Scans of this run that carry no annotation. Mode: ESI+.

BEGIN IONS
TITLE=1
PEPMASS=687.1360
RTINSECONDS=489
666.781 6
667.115 8
667.454 86
667.788 74
668.123 38
668.457 19
668.793 6
685.438 34
687.136 100
END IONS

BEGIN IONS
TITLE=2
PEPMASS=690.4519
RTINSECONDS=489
666.782 7
667.117 8
667.453 92
667.788 91
668.123 61
668.457 28
668.791 8
669.126 3
686.802 35
687.137 100
687.470 75
687.805 34
688.138 13
688.472 5
END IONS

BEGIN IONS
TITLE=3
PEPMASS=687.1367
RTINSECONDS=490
666.781 4
667.116 4
667.455 68
667.789 62
668.124 36
668.457 17
668.792 5
685.438 27
687.136 100
END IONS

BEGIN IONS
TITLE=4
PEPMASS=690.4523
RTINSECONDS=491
666.784 4
667.117 5
667.454 80
667.789 79
668.124 47
668.457 22
668.792 8
686.802 36
687.137 100
687.470 75
687.806 36
688.141 13
688.470 5
END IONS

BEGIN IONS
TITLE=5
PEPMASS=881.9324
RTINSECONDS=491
667.452 3
667.788 3
798.881 2
799.209 2
823.885 2
832.899 10
833.234 13
833.571 7
833.903 5
834.236 3
862.245 5
862.587 5
862.920 2
881.934 100
END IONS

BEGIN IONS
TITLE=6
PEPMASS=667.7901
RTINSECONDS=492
389.244 1
648.108 1
648.440 1
667.790 100
END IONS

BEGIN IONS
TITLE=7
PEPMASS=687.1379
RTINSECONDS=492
666.781 2
667.115 3
667.455 58
667.790 53
668.125 28
668.459 12
668.792 4
685.438 32
687.137 100
END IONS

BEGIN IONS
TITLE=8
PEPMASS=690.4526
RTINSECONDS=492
666.783 2
667.120 3
667.455 68
667.790 67
668.124 40
668.460 18
668.792 7
686.803 39
687.137 100
687.471 77
687.806 36
688.140 14
688.472 4
END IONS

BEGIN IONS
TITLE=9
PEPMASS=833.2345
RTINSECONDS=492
667.452 3
667.789 4
685.442 6
784.197 3
784.537 3
808.880 4
809.218 4
809.547 4
813.288 3
813.543 7
813.890 4
814.219 4
829.561 3
833.234 100
END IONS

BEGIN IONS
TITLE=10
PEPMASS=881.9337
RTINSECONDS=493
667.789 3
668.123 2
687.136 2
818.549 3
823.551 2
823.886 2
824.222 3
832.899 9
833.235 11
833.568 10
833.901 5
862.254 3
862.587 4
881.933 100
END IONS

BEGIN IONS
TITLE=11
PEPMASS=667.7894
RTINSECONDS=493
666.781 4
666.946 1
667.116 4
667.191 1
667.454 95
667.699 1
667.789 100
668.123 65
END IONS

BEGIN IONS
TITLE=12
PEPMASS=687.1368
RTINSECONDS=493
667.120 2
667.454 46
667.789 42
668.123 24
668.457 10
668.791 4
685.438 62
687.136 100
END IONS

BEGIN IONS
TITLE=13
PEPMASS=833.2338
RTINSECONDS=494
667.453 4
667.789 5
685.436 17
686.439 6
779.859 3
784.534 3
784.870 4
791.274 3
808.877 5
809.213 7
809.547 4
813.548 6
813.882 3
833.233 100
END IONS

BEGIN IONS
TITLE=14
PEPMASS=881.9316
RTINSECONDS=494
667.786 3
818.559 3
818.895 3
823.882 3
832.898 10
833.236 13
833.567 9
833.900 5
840.582 3
840.835 3
852.579 3
853.250 3
862.585 4
881.932 100
END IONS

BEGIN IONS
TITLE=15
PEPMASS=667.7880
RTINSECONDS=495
117.064 1
409.259 1
447.290 1
667.787 100
END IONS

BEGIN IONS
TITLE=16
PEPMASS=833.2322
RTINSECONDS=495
667.451 4
667.786 7
685.436 33
686.439 15
686.801 4
687.137 4
784.534 5
784.868 5
808.874 6
809.208 6
809.540 4
813.548 7
813.882 4
833.231 100
END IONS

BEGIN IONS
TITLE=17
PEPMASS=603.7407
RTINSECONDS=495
104.963 1
157.100 2
186.973 1
206.119 1
254.964 1
429.277 1
519.259 5
520.262 2
589.396 1
589.727 1
590.392 1
600.409 1
601.556 1
603.740 100
END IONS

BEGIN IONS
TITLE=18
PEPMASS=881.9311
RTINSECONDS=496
667.445 3
667.787 3
818.551 3
818.894 3
823.884 3
832.898 7
833.234 13
833.566 9
833.899 7
840.325 3
840.582 3
852.248 4
852.579 4
881.930 100
END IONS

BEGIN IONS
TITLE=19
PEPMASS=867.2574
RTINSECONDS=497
818.223 5
818.560 6
818.889 4
819.229 4
825.826 5
826.070 5
826.321 4
847.575 5
847.909 6
848.246 4
864.597 16
865.104 12
865.606 19
867.257 100
END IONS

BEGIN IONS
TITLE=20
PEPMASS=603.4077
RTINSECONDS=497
99.050 1
104.963 1
115.047 1
157.100 1
172.956 1
186.974 1
519.258 6
520.263 1
589.401 1
589.728 1
600.412 1
601.514 1
601.554 1
603.407 100
END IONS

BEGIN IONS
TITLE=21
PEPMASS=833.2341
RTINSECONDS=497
685.438 58
686.441 26
687.138 4
687.454 5
779.865 4
784.201 3
784.531 5
791.024 4
791.278 5
808.876 5
809.211 7
809.889 4
813.551 4
833.234 100
END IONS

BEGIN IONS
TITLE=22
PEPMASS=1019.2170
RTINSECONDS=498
915.955 2
964.318 2
964.655 5
964.993 5
965.326 2
989.696 14
990.196 15
990.694 7
991.201 2
998.674 2
999.016 2
999.347 2
1017.707 15
1019.217 100
END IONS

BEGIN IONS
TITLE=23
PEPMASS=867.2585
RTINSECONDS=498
818.225 5
818.560 6
818.894 6
825.823 6
826.075 4
826.328 4
837.908 3
842.907 4
847.579 4
847.912 4
864.599 9
865.106 8
865.609 17
867.258 100
END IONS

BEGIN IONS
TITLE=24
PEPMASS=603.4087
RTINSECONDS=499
172.960 1
519.257 8
520.265 3
521.262 1
589.728 2
600.080 2
601.549 1
603.410 100
END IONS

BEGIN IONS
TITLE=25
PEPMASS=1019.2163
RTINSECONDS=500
186.104 1
893.617 1
964.323 2
964.658 3
964.985 3
965.331 2
989.694 9
990.197 10
990.699 4
998.346 1
998.674 2
999.018 2
1017.708 13
1019.216 100
END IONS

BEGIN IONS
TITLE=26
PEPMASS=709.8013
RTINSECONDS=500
667.455 7
686.131 12
686.465 16
686.803 100
687.138 100
687.472 65
687.807 29
688.140 10
706.151 39
706.485 79
706.821 59
707.154 29
707.222 7
707.483 14
END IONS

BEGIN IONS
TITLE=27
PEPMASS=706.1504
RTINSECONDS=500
663.456 5
686.131 11
686.466 11
686.802 87
687.138 83
687.472 55
687.807 24
688.142 7
702.483 7
703.471 5
703.722 7
703.966 6
704.216 5
706.150 100
END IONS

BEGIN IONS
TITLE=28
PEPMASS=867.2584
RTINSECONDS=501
686.803 5
818.223 6
818.561 10
818.893 6
825.825 5
826.075 6
826.327 4
827.802 4
842.898 3
847.584 3
864.596 7
865.099 7
865.612 15
867.259 100
END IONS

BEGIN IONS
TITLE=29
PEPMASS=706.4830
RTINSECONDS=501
607.391 2
663.454 3
686.131 8
686.462 11
686.800 85
687.135 76
687.469 45
687.803 20
688.139 7
703.468 3
703.714 4
703.965 4
704.212 3
706.483 100
END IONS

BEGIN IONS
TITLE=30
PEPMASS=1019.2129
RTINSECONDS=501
935.302 1
935.642 2
964.317 2
964.650 3
964.985 2
965.325 2
989.692 4
990.190 5
990.692 3
998.683 2
999.015 1
999.339 1
1017.700 9
1019.212 100
END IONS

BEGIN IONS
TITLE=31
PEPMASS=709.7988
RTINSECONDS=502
686.130 8
686.464 11
686.800 90
687.135 100
687.470 61
687.804 26
688.138 10
706.148 50
706.483 99
706.817 75
706.972 4
707.152 31
707.219 7
707.482 17
END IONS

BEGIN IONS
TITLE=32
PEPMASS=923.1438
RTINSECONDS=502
866.924 8
867.256 11
867.591 9
893.620 8
894.122 8
900.945 9
901.276 12
901.613 10
901.945 6
920.291 7
920.624 10
920.961 7
921.296 5
923.144 100
END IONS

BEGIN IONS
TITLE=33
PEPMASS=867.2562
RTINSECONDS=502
686.805 4
687.133 4
818.228 5
818.557 8
818.890 5
819.227 4
825.817 4
826.074 4
826.317 3
843.237 3
864.587 6
865.096 6
865.606 17
867.255 100
END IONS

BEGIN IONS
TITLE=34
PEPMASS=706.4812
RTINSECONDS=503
551.325 2
607.387 3
663.449 2
686.129 6
686.461 6
686.799 67
687.134 64
687.469 37
687.801 16
688.135 5
692.457 2
703.466 3
703.966 2
706.481 100
END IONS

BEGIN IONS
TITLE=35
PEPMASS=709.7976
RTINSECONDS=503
686.127 5
686.462 6
686.799 81
687.134 82
687.468 52
687.803 25
688.136 9
706.146 49
706.481 100
706.816 79
707.150 36
707.218 5
707.480 17
707.819 4
END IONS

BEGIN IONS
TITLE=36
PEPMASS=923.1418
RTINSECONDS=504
866.916 4
867.253 6
867.586 6
867.923 4
894.119 3
900.939 6
901.275 11
901.611 10
901.947 4
920.289 6
920.622 10
920.958 10
921.289 6
923.141 100
END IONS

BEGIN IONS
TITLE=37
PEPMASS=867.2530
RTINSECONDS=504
685.429 5
687.136 5
818.212 5
818.556 9
818.891 6
825.822 7
826.072 4
826.324 4
843.236 5
843.561 4
864.582 10
865.097 7
865.603 25
867.253 100
END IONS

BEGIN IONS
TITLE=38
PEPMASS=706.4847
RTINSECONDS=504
551.330 2
607.393 2
663.455 2
686.130 2
686.464 2
686.801 55
687.137 56
687.471 33
687.806 14
688.139 4
688.476 1
703.719 2
703.974 2
706.484 100
END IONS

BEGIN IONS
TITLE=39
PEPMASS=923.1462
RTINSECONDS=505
866.927 4
867.259 6
867.592 5
900.944 6
901.279 10
901.615 9
901.949 4
902.282 3
920.291 7
920.629 11
920.961 8
921.296 6
921.626 4
923.147 100
END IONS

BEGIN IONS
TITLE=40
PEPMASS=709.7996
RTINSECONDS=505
686.463 4
686.802 65
687.137 74
687.471 48
687.806 22
688.139 9
706.150 49
706.484 100
706.818 79
706.968 4
707.153 35
707.222 4
707.483 17
707.820 4
END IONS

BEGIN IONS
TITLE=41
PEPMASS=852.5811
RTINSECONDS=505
685.436 36
686.440 21
686.804 5
687.135 3
687.448 6
803.877 3
811.564 4
828.228 4
828.560 5
828.892 3
832.900 4
833.232 4
833.565 4
852.580 100
END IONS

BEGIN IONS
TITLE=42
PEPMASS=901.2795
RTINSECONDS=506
172.959 8
240.952 8
818.557 4
852.243 8
852.575 12
852.918 8
853.251 6
881.928 6
898.120 5
898.373 7
898.628 7
898.872 4
899.128 5
901.280 100
END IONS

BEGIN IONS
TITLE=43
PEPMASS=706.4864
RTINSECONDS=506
551.328 1
607.391 1
663.457 2
686.134 1
686.467 2
686.805 48
687.139 46
687.473 27
687.807 13
688.144 4
688.474 1
703.964 1
706.487 100
END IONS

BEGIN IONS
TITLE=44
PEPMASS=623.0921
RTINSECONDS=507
157.100 2
176.993 1
254.968 1
429.278 1
540.008 1
603.742 1
608.742 2
609.074 1
619.435 1
619.763 1
621.419 2
623.091 100
END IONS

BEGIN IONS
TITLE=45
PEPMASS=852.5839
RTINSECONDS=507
685.438 40
686.443 21
686.807 6
687.133 4
687.463 6
811.316 5
811.562 6
811.818 4
816.794 4
828.230 6
828.564 5
833.242 4
840.338 4
852.583 100
END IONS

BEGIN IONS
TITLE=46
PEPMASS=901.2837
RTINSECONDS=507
172.959 6
240.952 6
686.805 4
852.253 9
852.583 14
852.916 8
853.253 4
883.872 3
884.116 4
898.380 4
898.628 6
898.882 4
899.131 5
901.282 100
END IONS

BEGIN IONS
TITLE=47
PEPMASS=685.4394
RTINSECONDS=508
685.439 100
END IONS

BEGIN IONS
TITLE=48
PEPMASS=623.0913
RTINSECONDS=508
99.052 1
157.100 2
158.103 1
215.148 1
240.953 1
371.240 1
400.256 1
540.004 1
608.731 1
609.076 2
619.401 1
620.427 1
621.417 2
623.090 100
END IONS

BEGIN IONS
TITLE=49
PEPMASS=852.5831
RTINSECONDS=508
685.438 38
686.443 19
686.801 5
687.136 4
687.456 6
803.882 4
806.040 3
811.316 5
811.557 3
817.047 3
828.561 6
828.898 4
833.234 3
852.583 100
END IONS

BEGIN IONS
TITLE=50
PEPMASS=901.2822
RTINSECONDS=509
172.959 6
240.953 9
686.809 4
687.134 4
852.250 9
852.583 13
852.917 14
853.251 6
898.125 4
898.381 10
898.623 7
898.881 8
899.129 8
901.282 100
END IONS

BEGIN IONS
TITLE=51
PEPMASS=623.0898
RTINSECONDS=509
157.100 2
206.123 1
215.144 1
254.971 1
429.273 1
533.329 1
540.014 1
558.013 1
609.076 1
619.762 1
619.913 1
620.433 1
621.419 2
623.089 100
END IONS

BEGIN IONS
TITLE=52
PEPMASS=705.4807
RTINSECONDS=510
496.327 2
551.324 2
607.388 3
663.457 4
686.801 87
687.136 100
687.471 50
687.804 18
688.138 6
701.807 7
702.145 10
702.482 6
703.974 2
705.477 60
END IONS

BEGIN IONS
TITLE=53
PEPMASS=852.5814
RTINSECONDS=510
685.437 29
686.441 19
686.800 4
687.139 6
687.455 6
706.150 4
706.481 4
803.880 4
804.216 4
811.316 5
828.222 5
832.897 4
836.826 4
852.581 100
END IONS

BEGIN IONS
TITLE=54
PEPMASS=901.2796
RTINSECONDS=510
172.959 4
240.951 6
686.802 5
837.902 5
852.247 11
852.582 15
852.914 13
853.245 6
871.924 4
898.127 5
898.377 10
898.629 7
898.872 7
901.279 100
END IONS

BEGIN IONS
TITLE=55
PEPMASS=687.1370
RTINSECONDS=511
685.438 98
687.137 100
END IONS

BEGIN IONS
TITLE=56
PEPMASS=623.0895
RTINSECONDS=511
99.052 1
157.101 2
186.978 1
206.119 1
215.145 1
353.220 1
429.277 1
540.002 1
545.361 1
608.737 1
620.096 1
620.394 1
621.407 1
623.089 100
END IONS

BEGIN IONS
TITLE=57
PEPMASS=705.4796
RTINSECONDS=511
117.063 3
409.261 3
438.284 2
447.286 3
496.325 2
686.801 89
687.137 100
687.471 52
687.805 20
688.139 7
701.809 6
702.148 7
702.479 6
705.477 84
END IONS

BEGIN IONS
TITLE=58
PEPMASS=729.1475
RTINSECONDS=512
685.437 100
686.441 55
686.802 11
687.137 11
687.449 13
705.813 11
706.148 55
706.483 57
706.818 35
707.152 16
725.496 15
725.830 26
726.166 19
726.498 10
END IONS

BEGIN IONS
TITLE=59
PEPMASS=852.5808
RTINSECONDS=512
685.438 14
686.445 7
686.801 6
687.136 7
687.471 5
706.156 5
706.483 6
803.879 5
804.220 5
805.786 5
811.308 7
828.559 7
828.896 6
852.580 100
END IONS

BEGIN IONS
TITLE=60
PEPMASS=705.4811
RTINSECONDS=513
117.065 4
389.243 4
438.283 4
467.309 3
496.327 3
686.803 93
687.138 99
687.473 58
687.807 19
688.142 6
701.815 8
702.149 7
702.483 5
705.479 100
END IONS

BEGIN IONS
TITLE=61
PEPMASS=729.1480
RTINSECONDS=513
685.438 100
686.442 54
686.803 15
687.453 14
705.479 15
705.814 18
706.150 85
706.485 85
706.820 53
707.154 25
725.496 30
725.832 56
726.166 39
726.502 18
END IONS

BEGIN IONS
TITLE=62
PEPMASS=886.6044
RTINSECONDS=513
828.557 4
837.575 4
837.905 9
838.239 5
866.923 4
867.260 7
867.586 5
883.615 5
883.869 7
884.113 6
884.371 6
884.617 8
884.860 4
886.605 100
END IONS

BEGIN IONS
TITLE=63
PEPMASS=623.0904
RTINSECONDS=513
132.964 1
157.100 1
240.953 1
371.235 1
429.272 1
487.321 1
540.003 1
558.016 1
619.419 1
619.924 1
620.414 1
621.414 3
621.506 1
623.090 100
END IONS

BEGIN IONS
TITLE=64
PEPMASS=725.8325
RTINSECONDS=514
685.439 100
686.442 49
686.801 4
687.450 12
705.478 15
705.815 17
706.151 90
706.485 78
706.820 49
707.154 23
707.222 6
707.487 13
722.489 4
725.833 74
END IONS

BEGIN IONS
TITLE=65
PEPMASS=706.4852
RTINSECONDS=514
117.064 1
175.112 1
186.104 1
389.245 1
447.287 1
467.305 1
496.329 1
686.803 12
687.138 11
687.473 7
687.808 3
688.140 1
706.485 100
END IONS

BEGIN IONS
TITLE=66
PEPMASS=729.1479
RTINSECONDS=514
685.438 78
686.442 45
686.803 12
705.480 12
705.813 14
706.150 100
706.485 98
706.820 65
707.153 30
707.487 13
725.498 42
725.832 75
726.167 58
726.501 25
END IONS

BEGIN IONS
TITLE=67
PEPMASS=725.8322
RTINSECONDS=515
685.438 97
686.442 47
687.447 11
705.478 15
705.811 13
706.149 100
706.485 93
706.820 55
706.972 4
707.153 27
707.221 6
707.480 13
722.487 5
725.832 97
END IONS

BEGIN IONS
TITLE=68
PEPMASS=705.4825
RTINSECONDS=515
117.064 4
389.242 5
409.259 5
447.287 5
467.304 5
679.463 4
686.802 63
687.137 80
687.470 39
687.805 13
688.144 4
701.813 4
702.149 7
705.479 100
END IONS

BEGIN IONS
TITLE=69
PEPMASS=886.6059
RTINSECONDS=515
706.148 5
706.485 4
837.568 7
837.902 6
838.239 6
838.575 4
867.255 4
867.592 4
883.619 5
883.867 8
884.114 8
884.369 8
884.615 6
886.604 100
END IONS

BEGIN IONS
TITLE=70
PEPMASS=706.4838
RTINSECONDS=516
117.064 1
186.104 1
438.283 1
447.290 1
496.326 1
686.801 6
687.135 6
687.470 4
687.807 1
688.139 1
706.484 100
END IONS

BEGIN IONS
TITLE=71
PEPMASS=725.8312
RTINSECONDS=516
685.437 59
686.441 29
687.443 8
705.478 7
705.813 10
706.149 83
706.484 82
706.818 44
706.968 3
707.152 22
707.221 4
707.480 11
722.490 3
725.831 100
END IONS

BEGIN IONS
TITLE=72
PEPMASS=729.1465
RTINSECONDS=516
685.437 58
686.440 32
705.477 8
705.812 11
706.148 90
706.483 95
706.818 61
707.150 31
707.486 13
725.496 49
725.831 100
726.165 75
726.498 34
726.835 12
END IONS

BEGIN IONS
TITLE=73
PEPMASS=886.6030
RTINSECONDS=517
706.482 4
837.569 5
837.903 7
838.235 6
840.578 3
842.570 3
862.583 4
883.608 7
883.859 5
884.111 8
884.359 10
884.608 5
884.862 4
886.603 100
END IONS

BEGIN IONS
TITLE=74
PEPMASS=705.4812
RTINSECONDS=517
186.103 5
380.239 6
389.244 6
409.262 7
438.285 6
447.286 7
467.306 5
621.421 5
679.467 6
686.801 47
687.137 57
687.471 27
687.804 13
705.477 100
END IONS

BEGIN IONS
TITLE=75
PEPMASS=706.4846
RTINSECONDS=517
117.064 1
438.283 1
447.288 1
467.303 1
686.804 4
687.135 3
687.471 2
687.805 1
706.484 100
END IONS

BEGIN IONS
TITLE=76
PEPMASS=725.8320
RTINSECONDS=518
685.437 45
686.440 20
687.444 5
705.479 4
705.809 6
706.149 76
706.484 69
706.818 39
707.152 21
707.215 3
707.482 10
722.231 2
722.488 3
725.831 100
END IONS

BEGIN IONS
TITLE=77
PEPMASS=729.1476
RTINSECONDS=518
685.437 41
686.440 22
705.477 6
705.812 7
706.150 84
706.484 91
706.819 59
707.154 27
707.486 12
725.497 53
725.832 100
726.166 81
726.500 35
726.836 13
END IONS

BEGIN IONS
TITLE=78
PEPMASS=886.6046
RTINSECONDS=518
706.150 5
706.485 7
706.821 5
837.577 6
837.904 8
838.237 5
838.579 4
842.314 4
883.863 9
884.115 6
884.366 8
884.611 5
884.862 4
886.605 100
END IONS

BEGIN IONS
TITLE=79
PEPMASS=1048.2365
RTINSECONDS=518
706.153 1
920.631 1
934.963 1
935.306 1
935.644 1
969.322 2
969.657 1
988.670 2
989.006 1
1018.712 3
1019.212 2
1019.718 2
1046.723 6
1048.234 100
END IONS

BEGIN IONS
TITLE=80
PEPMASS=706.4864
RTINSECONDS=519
389.242 1
409.262 1
447.291 1
467.307 1
686.802 2
687.138 2
687.471 1
687.806 1
706.486 100
END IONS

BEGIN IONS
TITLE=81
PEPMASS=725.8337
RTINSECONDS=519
685.438 30
686.442 15
687.445 4
705.479 3
705.814 5
706.151 69
706.486 60
706.820 35
707.155 17
707.223 2
707.484 8
722.235 2
722.484 2
725.833 100
END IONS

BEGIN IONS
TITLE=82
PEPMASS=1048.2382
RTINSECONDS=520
117.064 2
175.111 2
706.152 1
920.624 1
968.994 1
969.324 1
969.660 1
988.672 1
989.007 1
1018.709 2
1019.210 2
1019.725 1
1046.723 4
1048.238 100
END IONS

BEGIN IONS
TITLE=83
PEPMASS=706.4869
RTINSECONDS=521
117.065 1
389.245 1
438.283 1
467.304 1
686.804 1
687.139 1
687.476 1
706.487 100
END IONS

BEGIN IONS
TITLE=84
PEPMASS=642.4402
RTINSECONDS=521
99.052 1
157.099 2
186.980 1
254.966 1
371.232 1
559.516 4
560.518 1
577.482 4
578.484 2
623.092 1
628.088 1
628.427 1
640.439 1
642.438 100
END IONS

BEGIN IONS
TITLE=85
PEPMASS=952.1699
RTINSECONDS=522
157.100 2
871.934 3
891.614 2
905.620 3
905.948 3
906.284 2
920.961 3
934.970 3
935.304 3
949.650 2
949.981 3
950.321 3
950.646 3
952.169 100
END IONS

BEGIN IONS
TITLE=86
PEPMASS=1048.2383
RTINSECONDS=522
175.111 1
186.103 2
706.144 2
725.830 1
920.297 1
969.323 2
969.663 1
969.998 1
988.678 1
989.006 1
989.342 1
1018.712 1
1046.724 2
1048.238 100
END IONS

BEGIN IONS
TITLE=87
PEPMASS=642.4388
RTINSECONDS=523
81.000 1
99.054 1
157.100 3
172.959 1
254.969 1
371.237 1
429.274 1
559.517 1
577.482 6
578.483 2
622.757 1
628.426 1
639.328 1
642.438 100
END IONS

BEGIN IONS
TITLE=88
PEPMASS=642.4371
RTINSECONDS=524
90.946 1
157.098 2
172.958 1
177.095 1
186.976 1
240.947 1
371.235 1
559.513 1
577.480 3
578.483 1
628.420 1
639.434 1
640.424 1
642.438 100
END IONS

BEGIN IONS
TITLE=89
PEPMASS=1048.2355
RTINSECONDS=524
117.065 1
175.112 1
706.148 1
952.174 1
954.992 1
969.651 2
988.667 2
989.015 1
989.339 1
1003.348 1
1003.693 1
1023.029 1
1046.718 1
1048.235 100
END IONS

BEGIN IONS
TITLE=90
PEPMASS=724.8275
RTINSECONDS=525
685.437 53
686.440 22
706.149 93
706.483 100
706.819 59
707.154 24
707.486 8
721.159 9
721.489 22
721.731 17
721.827 8
721.982 15
722.233 11
724.824 55
END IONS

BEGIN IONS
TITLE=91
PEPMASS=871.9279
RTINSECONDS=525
706.146 8
706.482 10
725.496 5
823.227 6
825.821 7
826.070 7
826.331 5
831.306 6
831.557 4
847.573 4
847.912 6
848.241 9
868.076 4
871.927 100
END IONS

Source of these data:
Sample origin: Paenibacillus
Instrument: impact HD
Preparation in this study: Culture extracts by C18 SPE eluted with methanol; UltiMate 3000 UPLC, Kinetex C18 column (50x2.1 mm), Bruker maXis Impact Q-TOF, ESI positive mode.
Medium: Nutrient Broth
Time: 48 h
Treatment: no additive
Material: bacterial culture extract
Project: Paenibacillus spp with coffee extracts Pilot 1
